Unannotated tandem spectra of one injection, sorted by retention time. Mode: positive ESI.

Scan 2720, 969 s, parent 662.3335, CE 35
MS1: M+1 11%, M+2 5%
645.437[475]  644.352[999]  643.687[174]  627.399[225]  626.787[121]  626.161[155]  557.125[352]  540.312[205]  539.290[145]  522.393[100]  476.236[259]  444.237[109]  443.237[399]  436.130[840]  425.315[92]  419.250[169]  418.304[299]  400.125[101]

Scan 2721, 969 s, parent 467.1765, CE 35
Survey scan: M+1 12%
457.999[22]  455.715[26]  449.240[999]  431.204[437]  421.179[26]  413.368[21]  403.255[238]  385.115[39]  338.192[33]  320.199[592]  303.067[29]  302.161[141]  284.132[32]  263.149[31]  217.137[60]  205.043[89]  187.077[18]  170.002[30]

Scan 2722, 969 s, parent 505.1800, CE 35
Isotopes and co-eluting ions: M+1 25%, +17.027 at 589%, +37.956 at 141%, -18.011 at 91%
496.232[183]  488.302[705]  487.322[989]  486.284[999]  474.925[148]  468.216[118]  429.518[209]  424.322[134]  415.025[171]  358.104[166]  357.227[520]  329.193[109]  320.225[132]  300.893[113]  263.142[469]  244.051[322]  243.099[983]  226.188[845]

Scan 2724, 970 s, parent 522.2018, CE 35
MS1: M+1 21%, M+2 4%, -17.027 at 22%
513.960[34]  504.715[975]  503.930[27]  503.293[197]  486.887[999]  486.141[126]  485.227[50]  450.902[21]  417.200[23]  399.279[21]  373.119[160]  371.920[41]  342.913[86]  341.207[34]  324.910[271]  324.226[30]  279.196[51]  162.900[34]

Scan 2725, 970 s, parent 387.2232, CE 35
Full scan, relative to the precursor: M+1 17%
379.097[23]  378.124[17]  369.237[77]  367.152[34]  353.432[13]  342.839[15]  341.195[14]  272.045[151]  270.262[43]  253.998[197]  238.091[11]  215.146[54]  209.145[17]  203.048[999]  201.133[27]  187.065[126]

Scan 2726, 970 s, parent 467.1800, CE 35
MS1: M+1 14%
457.686[58]  449.164[999]  431.235[400]  421.223[34]  413.155[20]  404.371[20]  403.261[182]  385.224[37]  364.294[39]  337.982[15]  320.181[509]  303.179[30]  302.078[173]  284.035[32]  263.155[45]  217.155[43]  205.040[89]  169.995[17]

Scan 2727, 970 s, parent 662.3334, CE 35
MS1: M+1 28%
645.361[431]  644.324[999]  627.271[185]  626.323[139]  617.133[70]  557.289[295]  549.326[94]  540.289[119]  539.394[144]  476.371[126]  443.239[272]  436.241[680]  425.267[77]  419.312[145]  418.184[229]  400.280[86]  331.154[49]  226.981[49]

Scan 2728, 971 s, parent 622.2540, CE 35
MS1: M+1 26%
613.189[185]  604.446[353]  603.546[261]  586.258[95]  578.003[94]  529.154[125]  528.299[296]  524.370[85]  486.910[298]  473.799[150]  451.326[91]  428.494[143]  404.376[102]  386.187[170]  378.191[229]  343.110[162]  324.785[999]  244.996[93]

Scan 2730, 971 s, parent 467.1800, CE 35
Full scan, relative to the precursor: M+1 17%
458.391[33]  449.171[999]  431.245[392]  421.261[27]  404.278[26]  403.238[236]  392.256[18]  385.153[44]  380.906[19]  334.194[23]  320.148[524]  303.188[28]  302.092[134]  284.190[59]  274.293[18]  263.090[89]  217.204[66]  205.048[77]

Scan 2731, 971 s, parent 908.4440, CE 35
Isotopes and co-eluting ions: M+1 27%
890.412[376]  829.546[34]  803.494[129]  785.538[50]  766.598[80]  765.635[52]  759.114[50]  748.455[41]  747.659[60]  672.813[33]  598.264[29]  444.052[52]  437.233[999]  436.411[94]  419.300[80]  340.372[27]  337.375[54]  326.071[29]

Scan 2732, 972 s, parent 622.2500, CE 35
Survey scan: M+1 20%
605.418[53]  604.274[332]  603.506[207]  586.251[99]  585.203[63]  559.381[51]  530.529[53]  528.979[151]  528.231[120]  504.844[51]  488.295[57]  487.023[332]  428.257[58]  378.317[98]  359.033[102]  336.131[65]  324.948[999]  271.067[100]

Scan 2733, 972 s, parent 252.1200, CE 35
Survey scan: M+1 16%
234.127[21]  206.181[999]  164.988[72]

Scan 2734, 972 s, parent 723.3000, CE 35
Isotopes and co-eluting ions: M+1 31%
714.980[375]  714.075[198]  706.439[538]  705.384[618]  704.411[457]  686.273[273]  669.104[233]  655.896[591]  640.945[189]  634.793[183]  624.064[355]  604.172[241]  600.820[324]  577.342[354]  558.320[180]  508.407[318]  447.030[329]  219.064[999]

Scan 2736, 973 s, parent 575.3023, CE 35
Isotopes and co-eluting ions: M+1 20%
558.256[249]  557.346[999]  540.218[55]  539.171[45]  462.368[31]  443.285[883]  425.267[83]  415.333[42]  398.004[19]  349.235[358]  342.217[84]  331.174[213]  330.134[51]  313.230[55]  312.352[20]  234.172[57]  227.103[36]  217.111[78]

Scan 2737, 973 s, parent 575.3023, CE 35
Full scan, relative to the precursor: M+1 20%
559.318[70]  558.273[490]  557.329[999]  540.394[56]  539.402[38]  444.282[221]  443.273[885]  425.219[80]  350.142[60]  349.202[409]  342.120[62]  332.035[51]  331.167[190]  330.206[41]  313.205[53]  234.272[66]  227.027[55]  217.069[91]

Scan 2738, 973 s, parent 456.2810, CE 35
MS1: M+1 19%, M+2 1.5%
439.368[20]  245.119[205]  244.120[999]  227.139[20]

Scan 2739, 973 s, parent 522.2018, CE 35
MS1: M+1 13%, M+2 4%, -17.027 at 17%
514.307[208]  513.566[360]  506.093[999]  505.460[358]  504.838[861]  488.091[364]  487.467[905]  479.224[126]  447.145[137]  435.359[162]  434.255[118]  429.273[168]  374.288[211]  373.231[193]  361.142[181]  332.130[157]  325.164[310]  258.082[145]

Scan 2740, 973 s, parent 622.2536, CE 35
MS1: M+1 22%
604.405[361]  603.361[431]  585.360[200]  550.632[138]  529.587[106]  528.934[177]  528.309[206]  505.073[215]  502.459[86]  487.294[170]  486.557[430]  471.196[231]  435.160[89]  428.316[88]  378.127[174]  359.930[100]  324.843[999]  244.031[166]

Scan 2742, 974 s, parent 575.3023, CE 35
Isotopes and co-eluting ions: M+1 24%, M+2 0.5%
558.372[157]  557.343[999]  540.327[32]  539.351[49]  462.206[37]  443.229[760]  425.350[83]  415.282[37]  398.358[18]  349.198[343]  342.225[83]  331.158[216]  330.141[34]  313.077[41]  312.095[29]  234.110[58]  227.071[54]  217.125[87]

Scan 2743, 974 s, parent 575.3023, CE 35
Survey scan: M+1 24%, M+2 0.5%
567.198[32]  559.222[83]  558.365[540]  557.390[999]  540.341[51]  462.233[33]  444.363[330]  443.266[900]  425.237[75]  350.177[63]  349.180[463]  342.245[94]  332.230[64]  331.183[276]  313.035[42]  234.181[62]  227.144[35]  217.099[90]

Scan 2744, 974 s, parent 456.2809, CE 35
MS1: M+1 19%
245.212[160]  244.115[999]  227.017[19]  147.017[14]

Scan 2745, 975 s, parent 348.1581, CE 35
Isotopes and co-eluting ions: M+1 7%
339.068[28]  330.149[560]  312.194[20]  310.368[20]  306.884[26]  304.160[191]  301.754[41]  298.961[21]  247.172[960]  228.963[78]  217.115[46]  201.158[21]  199.084[999]  181.082[69]  171.055[281]  155.035[64]  150.023[194]  133.062[76]

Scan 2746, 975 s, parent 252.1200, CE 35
242.799[27]  234.262[18]  206.069[999]  164.948[73]

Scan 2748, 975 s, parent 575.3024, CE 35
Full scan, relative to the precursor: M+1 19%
558.368[206]  557.293[999]  540.298[51]  539.383[57]  462.363[27]  443.251[899]  425.215[109]  415.364[47]  398.204[22]  349.244[351]  342.291[87]  331.122[280]  329.961[48]  313.147[67]  312.171[27]  234.184[67]  227.035[62]  217.089[78]

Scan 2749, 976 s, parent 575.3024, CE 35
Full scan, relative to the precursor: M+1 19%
559.425[65]  558.336[552]  557.363[999]  540.364[58]  539.375[45]  444.306[229]  443.245[896]  425.225[76]  350.186[63]  349.155[415]  342.281[96]  332.115[53]  331.238[286]  330.161[41]  313.167[68]  234.131[57]  227.059[53]  217.068[90]

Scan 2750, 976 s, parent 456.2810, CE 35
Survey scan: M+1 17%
245.189[118]  244.111[999]  227.196[21]  146.999[11]

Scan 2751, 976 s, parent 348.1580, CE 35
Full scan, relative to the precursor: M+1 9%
339.036[97]  330.087[452]  312.084[29]  304.159[150]  302.190[29]  247.154[602]  232.925[23]  229.037[41]  217.082[27]  216.132[32]  201.011[32]  199.079[999]  181.037[34]  175.053[22]  171.028[237]  155.069[42]  149.948[199]  132.956[43]

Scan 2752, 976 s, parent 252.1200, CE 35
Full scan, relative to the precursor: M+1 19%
242.799[22]  234.143[35]  206.069[999]  165.048[70]  88.021[11]

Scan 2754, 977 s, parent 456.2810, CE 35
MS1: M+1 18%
244.099[999]  227.003[28]  146.919[17]

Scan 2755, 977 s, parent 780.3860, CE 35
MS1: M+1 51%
763.340[16]  762.416[317]  761.750[19]  744.437[119]  675.362[84]  657.375[15]  599.384[12]  588.397[11]  554.347[76]  536.395[36]  437.255[999]  419.302[66]  344.102[13]  340.253[19]  332.289[18]  322.292[12]  243.139[29]  225.102[18]

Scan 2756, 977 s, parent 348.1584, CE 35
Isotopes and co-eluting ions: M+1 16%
339.000[17]  330.268[306]  312.224[29]  304.197[150]  247.118[672]  233.020[24]  229.057[45]  217.124[31]  216.064[40]  214.020[19]  200.909[27]  198.972[999]  181.048[26]  171.079[204]  154.940[39]  153.031[30]  149.993[205]  133.078[58]

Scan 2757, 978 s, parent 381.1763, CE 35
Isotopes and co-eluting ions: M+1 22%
372.305[76]  364.211[46]  363.188[387]  362.160[79]  358.964[21]  357.367[41]  346.115[20]  345.281[26]  293.255[20]  272.186[18]  262.133[88]  260.998[72]  249.067[999]  233.072[29]  221.190[149]  217.257[24]  146.940[31]  132.895[38]

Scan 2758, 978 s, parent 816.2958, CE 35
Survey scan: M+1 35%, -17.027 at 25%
799.356[145]  798.473[999]  797.426[742]  781.582[333]  780.602[120]  757.248[113]  754.785[179]  754.064[169]  752.731[141]  686.221[236]  670.442[511]  619.107[175]  589.546[180]  572.341[153]  536.466[121]  486.378[131]  468.304[129]  358.131[128]

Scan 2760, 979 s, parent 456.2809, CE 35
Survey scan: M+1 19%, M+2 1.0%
244.116[999]  227.193[30]  147.025[21]

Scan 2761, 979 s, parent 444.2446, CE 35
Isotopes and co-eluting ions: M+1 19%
435.214[45]  428.981[17]  427.227[692]  426.249[999]  409.333[32]  403.169[14]  321.903[16]  298.201[20]  246.156[29]  245.218[15]  244.175[39]  242.036[434]  230.172[11]  223.931[35]  218.244[22]  214.166[110]  203.082[583]  197.092[36]

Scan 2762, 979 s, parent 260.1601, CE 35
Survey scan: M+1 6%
243.087[776]  242.170[999]  229.143[17]  184.993[13]  129.066[25]

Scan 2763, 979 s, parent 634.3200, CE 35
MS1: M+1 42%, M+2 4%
617.391[526]  616.312[134]  599.422[41]  598.381[49]  532.329[336]  518.458[42]  502.435[35]  488.382[116]  487.204[37]  471.217[53]  463.409[37]  391.207[112]  358.259[735]  341.341[105]  339.699[36]  324.258[39]  244.181[999]  227.156[57]

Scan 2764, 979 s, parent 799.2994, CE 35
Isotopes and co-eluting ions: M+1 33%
782.645[133]  781.441[195]  780.471[253]  666.456[148]  649.996[141]  619.408[55]  613.229[128]  612.421[154]  581.254[170]  579.377[82]  557.392[75]  536.221[92]  518.363[57]  486.704[193]  456.875[64]  401.268[68]  324.869[219]  295.124[999]

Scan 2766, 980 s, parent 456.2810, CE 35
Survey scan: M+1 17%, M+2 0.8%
244.211[999]  227.220[27]  147.026[20]

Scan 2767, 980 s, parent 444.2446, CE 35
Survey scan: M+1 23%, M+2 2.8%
435.255[52]  427.185[683]  426.281[999]  409.186[35]  402.827[11]  339.167[16]  322.195[19]  298.266[13]  246.165[18]  245.203[48]  244.256[33]  242.075[431]  230.248[20]  225.026[24]  224.056[38]  218.096[18]  214.148[112]  203.137[752]

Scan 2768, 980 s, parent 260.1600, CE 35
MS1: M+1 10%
250.938[11]  243.110[861]  242.171[999]  147.016[14]  129.128[16]

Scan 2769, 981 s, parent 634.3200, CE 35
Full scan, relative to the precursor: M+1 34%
625.866[47]  617.379[370]  616.306[203]  612.191[64]  589.159[50]  535.086[41]  532.224[193]  488.289[82]  487.301[37]  486.554[31]  403.215[40]  391.181[106]  358.187[725]  341.260[97]  340.410[97]  324.242[32]  244.131[999]  227.156[65]

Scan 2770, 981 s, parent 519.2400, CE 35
509.904[32]  502.234[311]  501.160[999]  484.190[462]  483.279[507]  474.442[50]  466.200[47]  456.310[280]  455.546[117]  438.139[44]  409.951[101]  401.347[24]  388.155[98]  371.167[108]  370.103[190]  342.220[29]  333.172[45]  246.011[23]

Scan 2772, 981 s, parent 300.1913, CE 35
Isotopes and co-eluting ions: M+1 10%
282.264[23]  210.980[709]  187.098[999]  183.066[115]

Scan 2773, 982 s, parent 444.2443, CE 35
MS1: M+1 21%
435.071[77]  427.243[457]  426.308[999]  425.140[23]  409.301[29]  298.267[24]  246.200[17]  245.215[25]  244.206[16]  242.041[342]  224.969[19]  224.090[59]  218.083[16]  217.125[17]  214.235[73]  203.110[523]  197.171[27]  169.004[16]

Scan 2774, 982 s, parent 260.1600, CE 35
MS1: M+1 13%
243.164[908]  242.166[999]  225.120[11]  171.039[15]  147.047[11]  128.981[18]

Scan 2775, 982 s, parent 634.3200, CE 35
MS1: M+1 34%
617.329[387]  616.411[393]  615.197[100]  599.423[37]  598.451[38]  572.016[35]  532.288[317]  518.958[67]  488.362[152]  471.365[49]  391.153[125]  382.400[40]  358.290[674]  341.207[85]  340.326[186]  324.291[77]  244.098[999]  227.124[38]

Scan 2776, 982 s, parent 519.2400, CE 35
510.031[47]  502.332[263]  501.163[999]  484.307[366]  483.331[439]  474.255[55]  466.258[37]  456.251[251]  455.255[73]  438.285[24]  413.922[28]  409.912[172]  401.235[25]  388.161[122]  372.178[22]  371.140[94]  370.169[190]  333.293[29]

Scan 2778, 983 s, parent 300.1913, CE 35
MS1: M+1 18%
282.114[45]  211.084[753]  187.047[999]  183.127[124]

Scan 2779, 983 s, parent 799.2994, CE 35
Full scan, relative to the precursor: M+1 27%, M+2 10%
782.132[49]  781.254[232]  745.677[67]  700.451[50]  665.280[69]  637.237[62]  636.472[71]  635.557[53]  625.322[93]  616.404[80]  612.549[143]  608.465[83]  598.314[91]  520.857[68]  486.663[99]  447.088[49]  325.158[93]  295.094[999]

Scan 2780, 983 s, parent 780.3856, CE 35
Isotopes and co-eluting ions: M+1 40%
763.419[24]  762.375[356]  744.520[97]  675.343[68]  657.439[14]  647.226[15]  637.369[19]  554.372[110]  536.463[27]  441.228[14]  437.234[999]  419.357[70]  350.130[23]  340.239[18]  332.328[19]  326.172[14]  243.123[48]  225.158[14]

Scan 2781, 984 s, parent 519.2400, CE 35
510.457[42]  502.258[282]  501.200[999]  484.223[392]  483.311[401]  474.229[35]  456.192[254]  455.420[78]  438.273[57]  409.892[185]  388.209[126]  372.216[50]  371.098[52]  370.110[208]  352.400[60]  327.323[33]  246.144[34]  200.999[40]

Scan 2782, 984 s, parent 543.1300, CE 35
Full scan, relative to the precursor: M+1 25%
534.609[54]  526.274[363]  525.321[203]  524.348[70]  508.347[73]  498.327[178]  454.251[224]  430.218[296]  396.168[499]  392.785[56]  358.191[999]  342.307[59]  340.246[105]  331.064[50]  315.158[126]  230.241[48]  227.076[45]  225.844[52]

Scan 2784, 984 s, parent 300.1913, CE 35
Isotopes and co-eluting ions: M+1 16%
293.806[12]  291.153[20]  282.212[39]  277.264[12]  211.072[670]  187.090[999]  183.130[137]

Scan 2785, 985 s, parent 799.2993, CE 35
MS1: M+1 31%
782.402[105]  780.444[98]  754.648[108]  753.745[119]  665.409[82]  653.288[170]  637.128[306]  615.089[127]  585.485[110]  558.458[167]  538.247[178]  478.353[187]  469.426[94]  437.289[82]  325.363[93]  324.719[191]  303.222[150]  295.270[999]

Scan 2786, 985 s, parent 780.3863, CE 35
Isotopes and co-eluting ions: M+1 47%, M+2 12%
762.974[25]  762.302[328]  744.391[115]  675.315[74]  647.451[40]  633.308[18]  582.483[14]  554.400[86]  536.412[27]  437.233[999]  419.276[53]  350.134[26]  344.334[15]  340.041[28]  332.353[40]  276.138[19]  243.039[43]  225.157[20]

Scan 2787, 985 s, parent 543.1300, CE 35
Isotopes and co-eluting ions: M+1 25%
526.366[285]  525.327[360]  524.445[208]  513.679[55]  507.555[54]  498.381[160]  493.275[99]  480.374[56]  454.238[316]  430.185[421]  396.051[286]  358.236[999]  342.228[109]  315.091[206]  309.963[53]  244.194[52]  226.076[101]  211.091[52]

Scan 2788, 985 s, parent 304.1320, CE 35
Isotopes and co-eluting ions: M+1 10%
298.056[19]  295.884[54]  294.778[53]  287.146[233]  286.039[412]  269.111[19]  268.226[89]  259.017[26]  258.008[69]  247.110[92]  229.126[50]  214.976[197]  209.857[28]  186.891[26]  154.978[999]  150.026[104]  126.926[196]  103.933[31]

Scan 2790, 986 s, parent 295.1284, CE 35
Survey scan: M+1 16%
286.910[17]  286.148[23]  278.048[26]  277.083[990]  260.153[115]  249.187[249]  248.072[25]  219.033[11]  147.965[999]  129.899[89]  120.043[868]  102.985[14]  101.988[12]

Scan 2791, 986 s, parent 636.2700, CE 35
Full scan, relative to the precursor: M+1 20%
619.065[100]  618.303[510]  617.294[221]  600.377[75]  533.250[107]  504.961[80]  487.006[485]  486.403[191]  481.273[73]  392.149[98]  359.369[141]  343.097[64]  342.331[86]  341.259[101]  324.851[999]  288.734[68]  245.130[296]  244.109[435]

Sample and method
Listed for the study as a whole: food metagenome, blank sample
Mass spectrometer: LTQ-FT (Thermo Fisher Scientific)
Run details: food: Natto; organism: food metagenome
Project: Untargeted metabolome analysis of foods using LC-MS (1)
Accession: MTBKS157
